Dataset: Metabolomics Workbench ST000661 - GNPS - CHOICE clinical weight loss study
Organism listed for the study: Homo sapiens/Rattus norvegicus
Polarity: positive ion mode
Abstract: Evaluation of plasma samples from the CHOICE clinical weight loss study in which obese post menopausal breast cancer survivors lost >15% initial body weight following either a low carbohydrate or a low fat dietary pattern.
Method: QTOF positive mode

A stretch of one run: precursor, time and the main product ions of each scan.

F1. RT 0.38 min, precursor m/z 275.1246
[116.8908,18.4]|[133.0702,10.0]|[135.0031,23.7]|[142.1208,12.4]|[147.0829,15.7]|[187.1065,16.6]|[193.0256,16.8]|[217.0213,12.7]|[257.1309,8.3]|[275.1274,100.0]

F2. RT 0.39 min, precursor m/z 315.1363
[150.9752,62.4]|[199.1212,19.0]|[227.1195,29.2]|[232.9923,100.0]|[233.0630,58.6]|[254.9737,86.3]|[255.2084,24.2]|[269.1275,22.1]|[297.1241,20.3]|[297.2183,25.7]

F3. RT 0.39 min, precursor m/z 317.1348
[136.9405,100.0]|[218.9434,41.3]|[234.9167,18.9]|[317.1348,4.3]

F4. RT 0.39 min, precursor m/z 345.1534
[136.9400,15.2]|[136.9754,62.2]|[164.9927,30.4]|[180.9662,100.0]|[246.9947,15.0]|[262.9252,24.6]|[262.9794,35.9]|[263.0051,16.4]|[263.0431,32.3]|[300.9891,14.6]

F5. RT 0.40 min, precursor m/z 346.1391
[112.1006,20.7]|[143.9765,8.3]|[157.0209,13.2]|[158.0156,7.5]|[165.9666,8.5]|[181.9638,9.3]|[243.0007,8.2]|[258.0283,36.8]|[264.0399,8.6]|[302.0195,100.0]

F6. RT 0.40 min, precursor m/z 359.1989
[96.9215,10.6]|[112.8955,100.0]|[136.9402,30.1]|[178.8769,15.1]|[229.0840,8.7]|[260.9337,16.0]|[261.0243,40.9]|[276.9023,70.6]|[277.0644,19.2]|[277.0904,21.6]

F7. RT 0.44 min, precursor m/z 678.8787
[136.9399,64.9]|[176.8742,94.0]|[316.9202,88.3]|[334.8886,62.1]|[400.8914,59.1]|[498.8967,58.0]|[580.8608,72.2]|[580.9191,87.3]|[618.8292,100.0]|[634.8453,78.3]

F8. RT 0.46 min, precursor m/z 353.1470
[96.9265,2.8]|[112.8956,3.1]|[255.0620,6.1]|[262.0925,9.3]|[270.9271,4.7]|[270.9478,100.0]|[281.2277,3.2]|[293.0032,7.4]|[335.2023,22.8]|[353.1469,96.0]

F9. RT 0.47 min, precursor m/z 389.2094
[105.0726,2.5]|[116.9686,33.7]|[134.9788,4.0]|[195.0357,100.0]|[195.0856,2.0]|[329.0057,3.4]|[348.2190,3.3]|[371.0556,20.6]|[389.2063,78.4]

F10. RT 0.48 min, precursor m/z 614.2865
[104.1087,4.8]|[346.0209,4.8]|[454.1426,3.7]|[490.0747,2.8]|[555.2105,40.3]|[614.2822,100.0]

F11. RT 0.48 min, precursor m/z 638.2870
[104.1080,3.9]|[252.1099,4.6]|[252.1552,6.1]|[346.0222,7.1]|[443.9154,2.0]|[578.1330,4.6]|[579.2053,9.2]|[579.2241,16.1]|[638.2836,100.0]

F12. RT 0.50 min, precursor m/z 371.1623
[116.9682,70.2]|[184.8539,9.1]|[195.0350,100.0]|[213.1610,10.4]|[252.9442,9.4]|[268.9491,16.2]|[278.1843,9.2]|[310.9929,31.1]|[329.0046,53.8]|[371.1604,83.9]

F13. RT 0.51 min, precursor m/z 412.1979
[59.0543,6.7]|[217.0191,43.8]|[218.0219,48.5]|[218.0420,12.9]|[298.2253,10.1]|[352.2529,20.6]|[371.1520,8.4]|[371.2130,12.7]|[395.2621,8.7]|[412.2011,100.0]

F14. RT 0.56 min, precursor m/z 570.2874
[116.9684,13.0]|[134.9785,2.6]|[195.0362,100.0]|[376.2585,2.3]|[570.2891,64.0]

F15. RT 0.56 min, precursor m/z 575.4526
[116.9677,1.0]|[142.1592,35.3]|[195.0357,2.6]|[200.2011,33.7]|[376.2592,23.3]|[474.1173,1.0]|[573.6255,1.2]|[575.4528,100.0]

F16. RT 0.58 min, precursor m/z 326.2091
[59.0642,42.6]|[59.0720,17.3]|[59.0798,6.0]|[81.0751,4.2]|[189.1189,4.3]|[193.0843,2.2]|[207.0996,11.3]|[263.1957,5.1]|[266.1451,17.4]|[326.2079,100.0]

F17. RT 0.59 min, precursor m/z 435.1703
[59.0656,3.7]|[117.0106,9.8]|[147.0214,9.5]|[165.0315,23.2]|[183.0421,29.3]|[229.0027,70.4]|[376.2596,37.0]|[379.1089,13.6]|[417.1588,6.8]|[435.1692,100.0]

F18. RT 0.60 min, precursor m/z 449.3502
[74.0983,16.4]|[195.0394,13.0]|[335.1974,10.8]|[337.0246,7.1]|[376.2592,74.7]|[389.1945,5.8]|[393.0849,3.9]|[431.3196,10.2]|[432.1638,4.1]|[449.3472,100.0]

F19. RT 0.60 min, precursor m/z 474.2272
[59.0648,35.8]|[60.0665,5.0]|[88.0773,5.2]|[119.0877,16.2]|[297.1859,8.3]|[414.2055,100.0]|[415.2044,11.3]|[415.2201,6.9]|[432.2212,7.0]|[474.2278,27.9]

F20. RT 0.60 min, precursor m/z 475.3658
[59.0646,8.1]|[100.1141,8.6]|[119.0856,4.6]|[375.0821,8.0]|[376.2602,65.5]|[397.1678,8.4]|[415.1825,7.2]|[415.2102,20.5]|[416.2076,9.7]|[475.3638,100.0]

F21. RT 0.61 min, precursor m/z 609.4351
[116.9686,11.2]|[134.9810,3.1]|[195.0362,100.0]|[234.1850,17.9]|[415.2123,3.2]|[609.4340,11.0]

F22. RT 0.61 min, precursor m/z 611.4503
[116.9692,6.9]|[195.0368,15.3]|[196.0384,11.2]|[219.1744,40.7]|[234.1979,4.6]|[235.1873,3.6]|[376.2592,65.3]|[376.2944,6.8]|[609.5033,6.1]|[611.4525,100.0]

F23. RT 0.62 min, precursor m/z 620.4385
[195.0355,4.5]|[234.1865,14.5]|[234.2030,5.0]|[245.1873,100.0]|[376.2632,6.3]|[377.2613,4.2]|[519.1269,9.8]|[560.2861,10.2]|[620.4335,71.3]

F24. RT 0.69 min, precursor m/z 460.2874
[119.0863,77.1]|[129.0550,2.4]|[133.0659,2.1]|[135.0805,22.3]|[147.0659,2.3]|[281.1400,13.2]|[295.1204,2.5]|[400.2106,2.0]|[415.2118,100.0]|[419.2085,2.7]

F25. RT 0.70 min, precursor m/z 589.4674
[156.1744,30.9]|[195.0369,2.8]|[201.0441,6.5]|[214.1552,5.9]|[214.2164,32.6]|[376.2592,18.3]|[395.0716,12.3]|[469.2592,3.3]|[571.3550,8.3]|[589.4683,100.0]

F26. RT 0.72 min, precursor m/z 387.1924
[83.0506,2.3]|[175.0152,40.8]|[227.0473,3.0]|[231.0768,5.8]|[275.0670,12.5]|[331.1308,100.0]|[387.1931,85.2]

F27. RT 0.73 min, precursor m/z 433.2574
[119.0859,41.1]|[120.0891,26.9]|[135.0802,17.7]|[136.0845,14.2]|[195.0327,7.8]|[331.1292,7.8]|[332.1377,16.7]|[388.1944,21.0]|[397.3007,7.0]|[416.2137,100.0]

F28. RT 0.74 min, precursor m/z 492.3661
[390.9764,27.9]|[421.3048,64.5]|[432.2536,22.7]|[439.3170,25.3]|[447.2011,46.2]|[451.2789,21.3]|[457.3250,27.7]|[457.3375,23.4]|[475.3347,28.8]|[492.3701,100.0]

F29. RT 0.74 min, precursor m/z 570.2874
[116.9689,11.7]|[195.0361,100.0]|[570.2874,83.9]

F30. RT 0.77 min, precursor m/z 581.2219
[116.9680,10.1]|[195.0354,100.0]|[581.2216,50.2]
